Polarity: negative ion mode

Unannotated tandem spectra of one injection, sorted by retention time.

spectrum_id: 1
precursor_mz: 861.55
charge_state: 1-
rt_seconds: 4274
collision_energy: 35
data:
  552.09: 75
  764.44: 49
  768.41: 46
  775.73: 33
  792.50: 33
  800.30: 80
  801.36: 33
  813.27: 100
  814.38: 98
  815.52: 95

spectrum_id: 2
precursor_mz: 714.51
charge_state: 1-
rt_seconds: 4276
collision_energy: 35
data:
  255.28: 31
  256.33: 4
  279.22: 100
  280.26: 14
  452.25: 14
  459.28: 8
  460.26: 4
  532.40: 15
  533.46: 8
  550.39: 8

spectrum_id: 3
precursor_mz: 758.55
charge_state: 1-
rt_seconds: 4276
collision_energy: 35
data:
  281.18: 3
  295.27: 6
  296.45: 1
  426.33: 2
  427.26: 10
  428.37: 3
  688.58: 2
  712.30: 100
  713.37: 10
  714.53: 2

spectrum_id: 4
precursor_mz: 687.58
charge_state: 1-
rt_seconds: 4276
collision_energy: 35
data:
  641.53: 100
  642.46: 5

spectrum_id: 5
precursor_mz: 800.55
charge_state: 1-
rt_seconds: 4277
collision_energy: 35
data:
  714.38: 3
  715.42: 1
  730.47: 4
  731.46: 1
  738.46: 2
  740.29: 100
  741.30: 12
  752.48: 3
  753.27: 2
  754.37: 1

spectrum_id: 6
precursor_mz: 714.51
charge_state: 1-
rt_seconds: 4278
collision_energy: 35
data:
  255.22: 27
  256.18: 5
  279.20: 100
  280.27: 13
  452.16: 19
  459.16: 8
  532.35: 10
  533.42: 9
  550.39: 5
  551.44: 7

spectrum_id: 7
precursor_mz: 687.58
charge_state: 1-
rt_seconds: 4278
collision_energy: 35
data:
  641.47: 100
  642.59: 5

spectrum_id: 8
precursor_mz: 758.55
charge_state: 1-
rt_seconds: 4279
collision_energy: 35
data:
  281.14: 5
  295.25: 9
  296.28: 2
  426.36: 3
  427.23: 13
  428.39: 3
  710.29: 3
  712.30: 100
  713.38: 14
  714.51: 3

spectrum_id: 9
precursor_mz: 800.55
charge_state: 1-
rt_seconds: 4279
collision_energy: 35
data:
  714.40: 2
  715.52: 1
  730.37: 4
  732.26: 1
  738.29: 2
  739.74: 7
  740.34: 100
  741.32: 20
  752.37: 4
  753.51: 2

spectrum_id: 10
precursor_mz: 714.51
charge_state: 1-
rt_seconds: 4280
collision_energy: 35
data:
  255.26: 28
  256.30: 4
  279.19: 100
  280.28: 15
  452.10: 16
  459.18: 8
  460.18: 7
  532.43: 11
  533.39: 6
  550.40: 6

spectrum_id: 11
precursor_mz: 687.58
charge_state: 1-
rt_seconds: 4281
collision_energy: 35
data:
  640.05: 1
  641.50: 100
  642.57: 4

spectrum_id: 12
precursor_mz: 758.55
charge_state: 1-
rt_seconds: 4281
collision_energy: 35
data:
  281.25: 4
  295.26: 12
  296.12: 3
  426.28: 4
  427.30: 17
  428.36: 5
  710.83: 4
  712.31: 100
  713.37: 16
  714.51: 3

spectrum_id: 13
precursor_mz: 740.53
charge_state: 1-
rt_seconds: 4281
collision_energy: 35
data:
  277.21: 12
  279.15: 89
  280.34: 16
  281.28: 100
  282.36: 13
  476.21: 17
  478.22: 14
  693.08: 5
  694.51: 5
  697.46: 14

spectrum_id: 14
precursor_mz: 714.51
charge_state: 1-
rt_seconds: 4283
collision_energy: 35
data:
  255.24: 29
  256.33: 5
  279.21: 100
  280.24: 18
  452.21: 18
  459.13: 12
  460.19: 4
  532.36: 14
  533.47: 6
  550.32: 4

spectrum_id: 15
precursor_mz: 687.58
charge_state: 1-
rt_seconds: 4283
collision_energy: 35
data:
  639.69: 1
  641.48: 100
  642.53: 5

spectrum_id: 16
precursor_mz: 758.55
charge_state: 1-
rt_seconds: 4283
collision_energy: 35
data:
  281.31: 3
  295.33: 7
  296.36: 2
  348.07: 1
  426.25: 2
  427.23: 12
  428.20: 4
  712.35: 100
  713.32: 10
  714.53: 2

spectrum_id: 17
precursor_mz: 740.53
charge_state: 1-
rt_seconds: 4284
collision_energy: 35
data:
  277.11: 17
  278.57: 6
  279.20: 86
  280.26: 15
  281.20: 100
  282.24: 13
  476.22: 12
  478.32: 14
  692.83: 7
  697.60: 13

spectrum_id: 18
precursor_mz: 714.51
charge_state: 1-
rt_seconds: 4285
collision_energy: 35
data:
  255.18: 29
  256.31: 4
  279.15: 100
  280.27: 18
  452.22: 15
  459.23: 9
  460.14: 4
  532.42: 9
  533.31: 6
  550.38: 5

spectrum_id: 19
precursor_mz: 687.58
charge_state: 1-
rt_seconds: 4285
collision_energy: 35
data:
  639.72: 1
  641.51: 100
  642.46: 6

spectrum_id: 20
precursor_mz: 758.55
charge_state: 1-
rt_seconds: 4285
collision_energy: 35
data:
  281.31: 3
  295.20: 7
  296.25: 2
  426.30: 3
  427.31: 14
  428.39: 5
  710.36: 2
  712.31: 100
  713.49: 15
  714.55: 2

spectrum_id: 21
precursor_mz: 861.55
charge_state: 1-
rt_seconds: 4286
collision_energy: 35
data:
  552.21: 53
  725.44: 32
  768.51: 41
  792.60: 33
  799.28: 43
  800.22: 51
  813.15: 47
  814.06: 84
  815.33: 100
  824.51: 32

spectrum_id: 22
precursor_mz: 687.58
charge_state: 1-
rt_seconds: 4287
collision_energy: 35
data:
  639.73: 1
  641.53: 100
  642.55: 3

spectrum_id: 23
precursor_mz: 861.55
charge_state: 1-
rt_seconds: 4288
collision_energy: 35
data:
  552.09: 34
  768.32: 29
  769.25: 32
  791.70: 23
  792.36: 29
  813.08: 28
  814.25: 100
  815.23: 46
  816.18: 27
  842.37: 25

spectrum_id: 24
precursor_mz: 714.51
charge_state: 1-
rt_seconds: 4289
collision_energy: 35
data:
  255.23: 30
  256.24: 3
  279.17: 100
  280.31: 16
  452.27: 17
  459.19: 9
  460.21: 3
  532.38: 8
  533.34: 5
  550.39: 6

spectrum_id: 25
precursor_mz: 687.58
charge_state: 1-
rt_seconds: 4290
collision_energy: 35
data:
  639.83: 2
  641.51: 100
  642.51: 3

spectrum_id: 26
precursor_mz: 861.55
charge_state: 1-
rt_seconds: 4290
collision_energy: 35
data:
  552.07: 62
  725.46: 29
  768.21: 31
  792.24: 38
  799.28: 41
  813.33: 54
  814.41: 66
  815.39: 100
  816.35: 28
  845.31: 34

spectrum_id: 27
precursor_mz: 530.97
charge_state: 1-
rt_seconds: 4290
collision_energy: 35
data:
  168.92: 9
  280.96: 44
  330.99: 31
  381.04: 11
  460.89: 50
  462.06: 22
  462.82: 100
  463.97: 17
  472.92: 10
  530.83: 21

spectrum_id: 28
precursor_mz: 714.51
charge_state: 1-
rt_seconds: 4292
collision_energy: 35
data:
  255.19: 37
  256.34: 6
  279.17: 100
  280.33: 18
  452.29: 21
  459.30: 9
  460.22: 5
  532.43: 11
  533.52: 7
  550.38: 4

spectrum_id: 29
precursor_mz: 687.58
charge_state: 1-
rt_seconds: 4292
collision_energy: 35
data:
  639.84: 1
  641.54: 100
  642.62: 3

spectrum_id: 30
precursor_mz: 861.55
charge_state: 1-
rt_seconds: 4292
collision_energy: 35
data:
  452.31: 46
  552.13: 37
  725.68: 28
  768.31: 54
  792.34: 34
  813.38: 33
  814.42: 100
  815.22: 41
  815.90: 57
  841.19: 31

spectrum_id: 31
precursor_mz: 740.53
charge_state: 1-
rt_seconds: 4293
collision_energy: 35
data:
  277.21: 14
  279.19: 93
  280.16: 11
  281.16: 100
  282.18: 13
  476.21: 14
  477.51: 4
  478.35: 14
  670.56: 4
  697.44: 15

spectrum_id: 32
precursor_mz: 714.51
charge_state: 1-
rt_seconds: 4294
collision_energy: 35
data:
  255.22: 26
  279.13: 100
  280.26: 14
  452.26: 12
  453.24: 4
  459.28: 9
  460.25: 4
  532.44: 6
  533.44: 5
  550.48: 6

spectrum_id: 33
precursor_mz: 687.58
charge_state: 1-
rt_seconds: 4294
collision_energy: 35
data:
  639.81: 1
  641.52: 100
  642.56: 5

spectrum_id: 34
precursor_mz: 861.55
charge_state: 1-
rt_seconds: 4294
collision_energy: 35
data:
  452.23: 95
  552.24: 80
  706.53: 37
  768.14: 42
  769.38: 42
  792.56: 53
  800.40: 57
  813.48: 82
  814.33: 78
  815.51: 100

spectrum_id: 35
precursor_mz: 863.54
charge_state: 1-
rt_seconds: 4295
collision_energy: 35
data:
  725.59: 44
  726.52: 45
  769.39: 57
  793.29: 46
  794.15: 97
  815.01: 42
  815.93: 100
  817.03: 79
  818.00: 74
  844.45: 38

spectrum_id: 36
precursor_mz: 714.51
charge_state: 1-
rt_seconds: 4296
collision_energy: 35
data:
  255.19: 27
  256.24: 4
  279.22: 100
  280.19: 17
  452.17: 15
  459.17: 9
  460.21: 7
  532.40: 11
  533.42: 5
  550.32: 5

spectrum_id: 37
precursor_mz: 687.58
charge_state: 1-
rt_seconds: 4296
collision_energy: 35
data:
  639.55: 1
  641.53: 100
  642.52: 5

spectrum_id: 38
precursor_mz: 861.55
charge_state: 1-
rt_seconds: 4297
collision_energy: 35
data:
  452.14: 100
  552.12: 40
  768.39: 91
  792.48: 49
  800.55: 64
  813.24: 79
  814.23: 97
  815.11: 75
  816.04: 64
  843.98: 39

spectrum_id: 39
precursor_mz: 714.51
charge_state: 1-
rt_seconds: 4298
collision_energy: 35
data:
  255.16: 27
  256.25: 4
  279.20: 100
  280.26: 17
  452.25: 18
  459.19: 11
  460.29: 4
  532.39: 8
  533.37: 5
  550.37: 4

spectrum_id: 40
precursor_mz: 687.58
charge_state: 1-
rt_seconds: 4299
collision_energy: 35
data:
  639.96: 1
  641.49: 100
  642.59: 5

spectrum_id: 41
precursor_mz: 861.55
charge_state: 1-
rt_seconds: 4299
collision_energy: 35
data:
  452.10: 60
  552.18: 81
  725.54: 41
  769.31: 41
  792.21: 64
  793.31: 58
  800.44: 67
  812.59: 34
  814.27: 61
  815.35: 100

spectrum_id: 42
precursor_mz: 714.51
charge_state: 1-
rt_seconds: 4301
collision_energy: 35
data:
  255.19: 32
  279.18: 100
  280.29: 15
  452.14: 18
  459.20: 8
  460.32: 5
  532.46: 7
  533.34: 4
  550.38: 4
  699.52: 4

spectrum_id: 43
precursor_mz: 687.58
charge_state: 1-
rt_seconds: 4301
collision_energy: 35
data:
  641.52: 100
  642.56: 6

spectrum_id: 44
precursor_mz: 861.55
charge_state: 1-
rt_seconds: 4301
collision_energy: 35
data:
  452.19: 79
  551.69: 42
  768.30: 77
  792.64: 46
  793.64: 49
  800.33: 59
  813.19: 100
  813.95: 73
  814.80: 99
  815.73: 49

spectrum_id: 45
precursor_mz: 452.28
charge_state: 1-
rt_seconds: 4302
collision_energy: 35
data:
  196.09: 3
  214.12: 2
  255.19: 100
  256.21: 16
  407.23: 22

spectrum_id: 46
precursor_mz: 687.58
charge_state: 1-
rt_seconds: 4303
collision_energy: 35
data:
  640.32: 2
  641.54: 100
  642.53: 5

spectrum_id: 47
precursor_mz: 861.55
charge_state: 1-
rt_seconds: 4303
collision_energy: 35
data:
  452.19: 64
  552.07: 64
  765.30: 35
  776.09: 35
  793.57: 62
  799.40: 45
  800.38: 78
  801.46: 48
  813.08: 86
  814.25: 100

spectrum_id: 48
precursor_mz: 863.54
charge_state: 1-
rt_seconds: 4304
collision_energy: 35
data:
  621.64: 27
  725.74: 42
  793.58: 72
  795.10: 46
  802.47: 26
  815.37: 100
  816.20: 60
  817.29: 66
  818.44: 27
  845.14: 27

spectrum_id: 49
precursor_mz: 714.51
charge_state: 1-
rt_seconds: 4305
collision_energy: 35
data:
  255.23: 28
  279.23: 100
  280.30: 14
  452.13: 18
  453.20: 3
  459.12: 12
  460.35: 6
  532.35: 8
  533.48: 5
  550.44: 3

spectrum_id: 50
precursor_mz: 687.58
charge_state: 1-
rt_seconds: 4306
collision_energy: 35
data:
  639.70: 1
  641.52: 100
  642.52: 4

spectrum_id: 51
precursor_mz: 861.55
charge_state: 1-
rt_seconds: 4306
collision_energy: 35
data:
  452.13: 53
  725.71: 40
  768.42: 43
  792.58: 77
  793.46: 58
  800.38: 51
  813.42: 68
  814.31: 60
  815.45: 100
  816.48: 45

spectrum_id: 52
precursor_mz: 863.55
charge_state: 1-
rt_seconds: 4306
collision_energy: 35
data:
  726.82: 31
  728.00: 21
  793.55: 31
  794.40: 45
  795.27: 37
  815.73: 100
  816.70: 82
  817.69: 58
  818.44: 36
  844.07: 30

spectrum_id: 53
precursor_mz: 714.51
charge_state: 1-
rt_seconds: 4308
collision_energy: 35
data:
  255.21: 32
  256.15: 4
  279.17: 100
  280.30: 15
  452.24: 19
  453.18: 4
  459.17: 9
  460.18: 4
  461.24: 3
  532.43: 6

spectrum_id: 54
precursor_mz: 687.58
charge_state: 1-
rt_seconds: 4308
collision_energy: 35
data:
  640.06: 1
  641.51: 100
  642.52: 7

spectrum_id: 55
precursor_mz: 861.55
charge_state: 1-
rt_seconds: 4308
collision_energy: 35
data:
  768.25: 62
  791.60: 55
  793.55: 73
  799.49: 45
  800.29: 41
  801.42: 53
  813.11: 88
  814.28: 100
  815.47: 87
  816.35: 59

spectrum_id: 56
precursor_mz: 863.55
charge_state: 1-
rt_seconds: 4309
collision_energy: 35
data:
  769.42: 45
  794.17: 100
  795.28: 21
  802.46: 20
  814.97: 34
  815.69: 23
  816.53: 37
  817.50: 28
  818.58: 22
  861.49: 24

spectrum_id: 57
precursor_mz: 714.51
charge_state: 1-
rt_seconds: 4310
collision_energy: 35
data:
  255.14: 27
  279.19: 100
  280.25: 16
  452.17: 16
  453.13: 4
  459.18: 12
  460.16: 4
  461.20: 4
  532.39: 5
  533.34: 4

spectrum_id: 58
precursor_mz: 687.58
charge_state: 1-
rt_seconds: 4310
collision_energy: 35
data:
  640.14: 1
  641.49: 100
  642.59: 4

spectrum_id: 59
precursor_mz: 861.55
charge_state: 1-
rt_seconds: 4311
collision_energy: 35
data:
  791.66: 42
  792.64: 87
  799.39: 64
  800.35: 83
  812.98: 55
  813.95: 58
  815.13: 100
  816.01: 93
  817.81: 40
  824.63: 40

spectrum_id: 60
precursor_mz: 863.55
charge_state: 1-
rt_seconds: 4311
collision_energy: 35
data:
  622.08: 33
  625.36: 30
  794.00: 100
  795.20: 49
  801.46: 42
  815.53: 79
  816.48: 76
  817.33: 29
  818.30: 59
  844.77: 35

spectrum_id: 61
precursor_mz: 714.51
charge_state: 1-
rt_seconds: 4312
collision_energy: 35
data:
  255.22: 23
  256.14: 4
  279.18: 100
  280.13: 11
  452.30: 12
  453.20: 3
  459.25: 8
  460.34: 3
  532.34: 5
  550.46: 3

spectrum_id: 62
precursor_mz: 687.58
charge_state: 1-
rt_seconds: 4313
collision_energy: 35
data:
  639.74: 1
  641.48: 100
  642.45: 4

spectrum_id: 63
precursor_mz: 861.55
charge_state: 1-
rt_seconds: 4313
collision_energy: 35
data:
  551.96: 66
  791.17: 57
  792.12: 100
  799.20: 82
  800.29: 48
  801.28: 60
  813.24: 79
  814.18: 56
  815.32: 100
  816.33: 85

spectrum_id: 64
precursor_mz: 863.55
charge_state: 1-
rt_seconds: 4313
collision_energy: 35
data:
  769.37: 34
  775.12: 30
  794.21: 100
  795.13: 81
  801.26: 32
  803.19: 35
  815.31: 98
  815.97: 64
  816.72: 83
  817.50: 56

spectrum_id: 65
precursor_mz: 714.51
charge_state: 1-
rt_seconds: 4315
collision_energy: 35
data:
  255.20: 26
  256.27: 2
  279.20: 100
  280.30: 15
  452.22: 19
  453.27: 2
  459.31: 11
  460.24: 3
  461.28: 3
  532.40: 4

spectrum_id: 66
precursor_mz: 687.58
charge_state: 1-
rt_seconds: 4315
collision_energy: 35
data:
  640.29: 1
  641.54: 100
  642.52: 4

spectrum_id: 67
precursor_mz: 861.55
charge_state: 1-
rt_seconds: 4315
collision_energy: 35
data:
  640.02: 36
  768.28: 57
  769.33: 29
  791.72: 52
  792.90: 36
  799.32: 41
  813.50: 100
  814.54: 76
  815.53: 50
  861.31: 29

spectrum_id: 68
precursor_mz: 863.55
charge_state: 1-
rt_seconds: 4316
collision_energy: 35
data:
  725.65: 51
  727.87: 32
  793.84: 88
  794.96: 71
  801.61: 22
  815.04: 31
  815.79: 100
  817.18: 39
  818.00: 45
  843.84: 28

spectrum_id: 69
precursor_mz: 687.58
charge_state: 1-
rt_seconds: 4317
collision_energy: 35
data:
  641.49: 100
  642.47: 4

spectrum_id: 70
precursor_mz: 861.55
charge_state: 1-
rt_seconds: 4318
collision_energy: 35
data:
  552.09: 51
  553.20: 31
  768.45: 36
  769.72: 33
  792.18: 54
  793.09: 32
  800.41: 40
  813.49: 73
  814.23: 100
  815.28: 88

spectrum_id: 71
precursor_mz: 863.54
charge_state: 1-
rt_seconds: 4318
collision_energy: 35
data:
  726.50: 67
  769.45: 33
  793.52: 41
  794.50: 55
  801.34: 29
  815.60: 100
  816.55: 52
  817.47: 70
  818.41: 24
  845.59: 24

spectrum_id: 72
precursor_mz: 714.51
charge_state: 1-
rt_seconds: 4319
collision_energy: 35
data:
  255.22: 28
  256.34: 3
  279.20: 100
  280.24: 17
  452.20: 16
  453.17: 4
  459.23: 9
  460.12: 4
  476.17: 2
  532.34: 4

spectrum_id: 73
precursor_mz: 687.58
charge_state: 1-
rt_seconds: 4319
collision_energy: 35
data:
  639.80: 1
  641.51: 100
  642.50: 5

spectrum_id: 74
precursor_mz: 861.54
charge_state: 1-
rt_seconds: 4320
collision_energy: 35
data:
  552.27: 51
  768.44: 68
  792.39: 39
  793.41: 47
  799.96: 32
  800.96: 43
  813.20: 45
  814.26: 100
  815.34: 60
  818.50: 28

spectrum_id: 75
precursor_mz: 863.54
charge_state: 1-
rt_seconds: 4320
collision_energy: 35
data:
  725.66: 35
  726.75: 21
  769.39: 23
  793.93: 100
  794.96: 37
  815.04: 46
  815.70: 45
  816.58: 71
  817.72: 39
  843.35: 21

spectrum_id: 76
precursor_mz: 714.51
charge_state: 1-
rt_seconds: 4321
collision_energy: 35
data:
  255.26: 31
  256.30: 2
  279.19: 100
  280.18: 16
  434.23: 2
  452.12: 18
  459.17: 8
  460.11: 4
  532.51: 6
  697.51: 2

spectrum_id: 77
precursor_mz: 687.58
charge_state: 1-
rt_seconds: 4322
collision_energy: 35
data:
  641.50: 100
  642.56: 4

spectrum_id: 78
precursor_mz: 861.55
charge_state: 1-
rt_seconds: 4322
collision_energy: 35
data:
  552.03: 40
  768.20: 66
  769.36: 32
  791.58: 52
  792.52: 68
  800.32: 48
  813.34: 55
  814.39: 100
  815.49: 70
  817.40: 28

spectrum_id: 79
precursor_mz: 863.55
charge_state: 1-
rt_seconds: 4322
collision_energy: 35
data:
  691.11: 33
  725.29: 56
  793.16: 35
  793.86: 54
  794.84: 51
  795.60: 33
  801.39: 52
  815.52: 100
  816.45: 97
  817.62: 66

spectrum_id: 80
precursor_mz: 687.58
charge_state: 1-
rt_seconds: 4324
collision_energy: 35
data:
  641.50: 100
  642.43: 4

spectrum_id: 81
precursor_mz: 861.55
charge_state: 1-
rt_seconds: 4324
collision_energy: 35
data:
  552.17: 30
  576.09: 30
  768.06: 50
  792.57: 68
  799.57: 48
  800.49: 32
  813.26: 56
  814.22: 100
  815.29: 60
  816.13: 30

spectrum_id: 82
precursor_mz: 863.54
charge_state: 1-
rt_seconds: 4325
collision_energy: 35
data:
  725.73: 84
  727.07: 51
  783.22: 41
  793.24: 51
  794.40: 92
  795.36: 40
  815.34: 97
  816.28: 100
  817.28: 94
  818.13: 55

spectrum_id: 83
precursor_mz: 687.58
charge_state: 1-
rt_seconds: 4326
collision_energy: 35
data:
  639.89: 2
  641.51: 100
  642.50: 7

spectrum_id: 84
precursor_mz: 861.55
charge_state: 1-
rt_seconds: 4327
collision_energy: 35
data:
  552.20: 46
  791.57: 33
  792.38: 84
  799.50: 43
  800.41: 55
  813.51: 77
  814.50: 100
  815.47: 59
  816.34: 45
  843.13: 32

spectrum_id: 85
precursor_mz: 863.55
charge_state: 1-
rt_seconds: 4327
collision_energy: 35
data:
  621.77: 40
  725.78: 40
  726.88: 59
  793.94: 78
  794.78: 93
  795.51: 38
  801.28: 44
  815.38: 100
  816.74: 93
  817.92: 86

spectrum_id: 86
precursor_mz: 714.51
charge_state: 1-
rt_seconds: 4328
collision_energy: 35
data:
  255.30: 30
  256.22: 3
  279.18: 100
  280.26: 17
  452.17: 18
  453.33: 3
  459.15: 10
  460.16: 6
  476.14: 2
  532.29: 3

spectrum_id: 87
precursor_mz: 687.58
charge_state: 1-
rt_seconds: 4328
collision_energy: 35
data:
  640.21: 1
  641.49: 100
  642.46: 6

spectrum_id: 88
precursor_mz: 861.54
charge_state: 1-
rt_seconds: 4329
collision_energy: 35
data:
  552.12: 62
  768.43: 100
  769.35: 40
  792.42: 48
  794.30: 48
  800.32: 42
  813.07: 50
  813.95: 70
  814.63: 91
  815.61: 71

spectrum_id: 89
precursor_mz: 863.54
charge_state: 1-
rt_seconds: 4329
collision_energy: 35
data:
  725.86: 31
  793.92: 62
  815.56: 69
  816.55: 100
  817.31: 55
  818.51: 42
  843.61: 38
  846.45: 37
  861.50: 36
  863.90: 39

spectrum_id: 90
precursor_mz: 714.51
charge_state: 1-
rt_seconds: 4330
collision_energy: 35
data:
  255.17: 34
  256.37: 5
  279.18: 100
  280.15: 14
  452.15: 14
  453.25: 2
  458.11: 2
  459.19: 8
  460.17: 5
  696.37: 3

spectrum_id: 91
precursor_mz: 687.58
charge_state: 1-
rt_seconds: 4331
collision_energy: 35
data:
  641.50: 100
  642.49: 4

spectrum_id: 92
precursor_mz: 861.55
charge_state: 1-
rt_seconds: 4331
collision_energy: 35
data:
  552.26: 76
  725.52: 55
  791.55: 41
  792.65: 68
  799.28: 47
  800.25: 73
  813.02: 69
  814.16: 100
  815.35: 65
  843.12: 50

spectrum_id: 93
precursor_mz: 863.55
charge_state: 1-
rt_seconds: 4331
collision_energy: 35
data:
  725.58: 41
  727.71: 24
  793.14: 51
  794.21: 68
  795.19: 51
  815.09: 54
  816.02: 75
  817.22: 100
  818.30: 27
  831.47: 25

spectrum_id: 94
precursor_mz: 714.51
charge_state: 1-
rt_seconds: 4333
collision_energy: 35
data:
  255.21: 29
  256.27: 4
  279.18: 100
  280.27: 17
  452.15: 17
  453.23: 4
  459.19: 16
  460.11: 7
  461.13: 3
  532.46: 2

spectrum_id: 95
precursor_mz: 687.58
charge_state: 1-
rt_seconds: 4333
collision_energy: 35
data:
  640.52: 1
  641.53: 100
  642.52: 6

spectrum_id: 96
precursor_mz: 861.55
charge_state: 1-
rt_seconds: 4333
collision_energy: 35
data:
  552.09: 47
  640.00: 42
  768.46: 90
  792.90: 48
  800.44: 59
  813.16: 70
  813.95: 81
  814.63: 46
  815.35: 100
  816.19: 42

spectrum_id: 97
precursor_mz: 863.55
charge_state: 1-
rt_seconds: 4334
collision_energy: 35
data:
  725.71: 43
  726.76: 28
  727.97: 29
  794.16: 83
  795.07: 51
  814.91: 33
  815.75: 91
  817.14: 100
  818.20: 87
  844.31: 32

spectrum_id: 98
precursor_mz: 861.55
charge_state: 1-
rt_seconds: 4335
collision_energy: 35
data:
  552.25: 37
  769.37: 35
  792.35: 42
  793.63: 46
  799.24: 47
  813.29: 57
  814.40: 100
  815.35: 88
  816.37: 47
  842.89: 48

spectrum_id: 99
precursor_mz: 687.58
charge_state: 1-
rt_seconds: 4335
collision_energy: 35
data:
  639.77: 1
  641.52: 100
  642.51: 3

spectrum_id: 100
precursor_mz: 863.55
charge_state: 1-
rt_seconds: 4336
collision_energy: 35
data:
  725.76: 29
  726.76: 37
  793.08: 46
  794.07: 70
  794.84: 40
  815.40: 100
  816.48: 80
  817.53: 64
  818.55: 33
  846.23: 24
